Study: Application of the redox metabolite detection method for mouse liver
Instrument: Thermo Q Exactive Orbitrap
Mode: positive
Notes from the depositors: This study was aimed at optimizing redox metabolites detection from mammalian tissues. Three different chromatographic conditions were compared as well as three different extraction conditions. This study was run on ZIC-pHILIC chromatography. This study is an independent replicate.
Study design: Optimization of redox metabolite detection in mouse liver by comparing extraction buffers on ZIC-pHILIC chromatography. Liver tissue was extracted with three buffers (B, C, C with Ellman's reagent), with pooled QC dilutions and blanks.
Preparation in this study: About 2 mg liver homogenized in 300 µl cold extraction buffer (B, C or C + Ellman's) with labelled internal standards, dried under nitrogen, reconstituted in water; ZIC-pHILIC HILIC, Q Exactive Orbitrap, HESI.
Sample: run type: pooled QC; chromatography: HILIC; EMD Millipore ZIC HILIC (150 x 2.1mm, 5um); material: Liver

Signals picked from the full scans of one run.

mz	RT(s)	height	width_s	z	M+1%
408.273	581	4.3e4	45	-	-
178.035	581	4.3e4	43	-	-
559.095	581	4.0e4	27	-	-
130.055	581	3.5e4	9	-	-
85.048	581	3.5e4	6	-	-
248.113	581	3.5e4	8	-	-
214.180	581	3.3e4	14	-	-
155.118	581	3.3e4	21	-	-
180.062	581	3.1e4	8	-	-
227.103	581	3.1e4	11	-	-
160.072	581	3.0e4	9	-	-
148.097	581	2.9e4	8	-	-
185.092	581	2.4e4	14	-	-
154.074	582	2.2e5	14	-	-
569.061	582	1.2e5	13	-	-
172.072	582	1.0e5	18	-	-
859.128	582	9.0e4	11	-	-
210.196	582	8.0e4	17	-	-
332.145	582	7.4e4	12	-	-
278.123	582	7.3e4	17	-	-
149.058	582	6.7e4	17	-	-
333.059	582	5.6e4	18	-	-
260.027	582	5.1e4	8	-	-
548.142	582	4.8e4	12	-	-
568.184	582	4.5e4	9	-	-
380.337	582	4.2e4	42	-	-
544.174	582	3.6e4	12	-	-
614.483	582	3.5e4	12	-	-
240.143	582	3.5e4	12	-	-
247.093	582	3.5e4	12	-	-
85.028	582	3.3e4	9	-	-
131.034	582	3.3e4	8	-	-
106.086	582	3.1e4	12	-	-
168.138	582	3.0e4	15	-	-
166.107	582	2.9e4	22	-	-
806.568	582	2.9e4	9	-	-
547.080	584	2.8e5	15	1	23
549.034	584	1.2e5	10	-	-
401.239	584	4.0e4	6	-	-
153.091	584	3.9e4	32	-	-
177.091	584	3.3e4	24	-	-
425.044	585	2.8e5	16	-	-
837.146	585	1.1e5	15	1	41
116.107	585	8.7e4	60	-	-
198.037	585	5.1e4	10	-	-
242.063	585	5.0e4	7	-	-
350.326	585	4.8e4	114	-	-
742.106	585	4.5e4	9	-	-
530.051	585	3.1e4	15	-	-
205.053	587	2.4e5	13	-	-
208.118	587	1.3e5	17	-	-
538.135	587	1.2e5	10	-	-
328.057	587	1.1e5	12	-	-
234.097	587	1.0e5	10	-	-
720.125	587	8.9e4	10	-	-
145.050	587	8.2e4	15	-	-
264.107	587	7.5e4	15	-	-
405.145	587	6.8e4	7	-	-
220.081	587	4.6e4	16	-	-
285.119	587	4.0e4	13	-	-
250.093	588	1.7e5	16	-	-
202.071	588	1.3e5	13	-	-
111.092	588	1.3e5	109	-	-
198.053	588	1.2e5	13	-	-
516.153	588	9.7e4	12	-	-
246.097	588	8.0e4	13	-	-
274.103	588	7.5e4	24	-	-
592.138	588	6.6e4	10	-	-
203.184	588	5.0e4	36	-	-
117.102	588	3.7e4	34	-	-
141.091	588	3.3e4	30	-	-
99.055	588	2.5e4	9	-	-
76.458	588	2.5e4	7	-	-
582.061	590	2.2e5	15	1	23
184.058	590	1.6e5	7	-	-
376.026	590	1.5e5	15	-	-
543.024	590	1.2e5	18	-	-
340.028	590	9.2e4	10	-	-
263.049	590	8.9e4	15	-	-
176.055	590	8.8e4	13	-	-
743.144	590	8.1e4	9	-	-
246.156	590	7.8e4	16	-	-
130.061	590	7.5e4	13	-	-
222.029	590	5.9e4	16	-	-
426.047	590	5.5e4	22	-	-
509.063	590	5.5e4	10	-	-
472.340	590	5.2e4	65	-	-
531.136	590	5.0e4	9	-	-
126.266	590	4.6e4	9	-	-
82.014	590	3.6e4	15	-	-
244.191	590	3.3e4	10	-	-
358.116	590	3.2e4	12	-	-
965.099	591	2.0e5	13	1	34
304.175	591	6.5e4	55	-	-
115.123	591	6.2e4	63	-	-
158.045	591	5.1e4	12	-	-
139.055	591	5.1e4	12	-	-
122.096	591	4.8e4	38	-	-
220.182	591	4.7e4	25	-	-
427.106	591	4.4e4	6	-	-
168.138	591	4.0e4	7	-	-
177.055	591	4.0e4	41	-	-
122.060	591	3.5e4	10	-	-
699.060	591	3.3e4	7	-	-
505.100	593	1.5e5	15	-	-
88.039	593	1.2e5	16	-	-
116.034	593	8.0e4	10	-	-
273.000	593	6.9e4	13	-	-
143.040	593	3.8e4	13	-	-
200.164	593	3.6e4	34	-	-
400.306	593	3.2e4	10	-	-
166.086	593	2.8e4	12	-	-
171.100	594	8.9e4	209	-	-
86.096	594	8.5e4	12	-	-
199.017	594	7.8e4	17	-	-
113.071	594	7.1e4	21	-	-
270.097	594	6.7e4	6	-	-
400.051	594	5.4e4	14	-	-
179.064	594	4.0e4	10	-	-
71.073	594	3.8e4	10	-	-
442.037	594	3.6e4	10	-	-
448.350	594	3.4e4	12	-	-
276.994	594	2.6e4	10	-	-
345.105	596	1.5e5	12	-	-
356.087	596	1.3e5	11	-	-
251.994	596	9.4e4	15	-	-
721.045	596	9.2e4	12	-	-
620.436	596	8.1e4	107	-	-
364.073	596	7.8e4	11	-	-
932.097	596	6.0e4	7	-	-
475.095	596	5.9e4	20	-	-
754.072	596	5.6e4	7	-	-
347.156	596	4.9e4	7	-	-
195.087	596	3.2e4	14	-	-
374.063	596	3.1e4	16	-	-
302.063	597	1.5e5	13	-	-
306.058	597	1.4e5	11	-	-
155.010	597	1.2e5	15	-	-
416.054	597	7.8e4	11	-	-
353.020	597	7.5e4	10	-	-
97.028	597	4.3e4	9	-	-
190.047	599	1.7e5	12	-	-
561.012	599	1.3e5	10	-	-
176.962	599	7.6e4	16	-	-
324.045	599	6.9e4	14	-	-
375.002	599	6.5e4	7	-	-
258.984	599	5.8e4	12	-	-
206.066	599	3.6e4	28	-	-
476.322	599	3.4e4	21	-	-
388.998	600	2.4e5	12	-	-
622.033	600	1.7e5	11	-	-
113.107	600	1.4e5	99	-	-
284.053	600	1.2e5	19	-	-
336.140	600	9.4e4	12	-	-
382.981	600	8.9e4	13	-	-
425.022	600	7.1e4	7	-	-
554.995	600	6.9e4	8	-	-
435.300	600	5.8e4	112	-	-
293.021	600	5.8e4	13	-	-
600.050	600	5.7e4	9	-	-
210.977	600	5.2e4	10	-	-
165.077	600	5.0e4	13	-	-
611.101	600	4.7e4	12	-	-
325.113	600	4.5e4	29	-	-
447.004	600	4.0e4	7	-	-
372.066	600	3.8e4	67	-	-
156.138	600	3.6e4	57	-	-
155.118	600	3.4e4	21	-	-
410.980	600	3.4e4	9	-	-
588.446	600	3.3e4	11	-	-
170.129	600	2.8e4	13	-	-
310.113	602	2.2e5	13	-	-
216.985	602	2.1e5	21	-	-
253.008	602	1.9e5	11	-	-
572.488	602	1.3e5	105	-	-
272.980	602	1.2e5	16	-	-
476.394	602	9.1e4	80	-	-
491.033	602	8.5e4	17	-	-
296.056	602	8.2e4	10	-	-
482.198	602	7.8e4	10	-	-
339.070	602	7.7e4	12	-	-
468.016	602	6.5e4	15	-	-
145.061	602	6.3e4	23	-	-
465.377	602	6.0e4	23	-	-
292.102	602	5.9e4	12	-	-
458.178	602	5.4e4	11	-	-
855.064	602	5.2e4	8	-	-
275.052	602	4.8e4	12	-	-
173.165	602	3.8e4	9	-	-
241.154	602	3.4e4	15	-	-
360.150	604	2.0e5	29	-	-
335.064	604	1.6e5	12	-	-
752.071	604	1.1e5	12	-	-
541.021	604	9.1e4	12	-	-
388.181	604	7.5e4	22	-	-
322.295	604	4.7e4	128	-	-
141.091	604	3.4e4	11	-	-
340.267	604	3.3e4	28	-	-
460.269	604	3.1e4	9	-	-
123.117	604	2.9e4	17	-	-
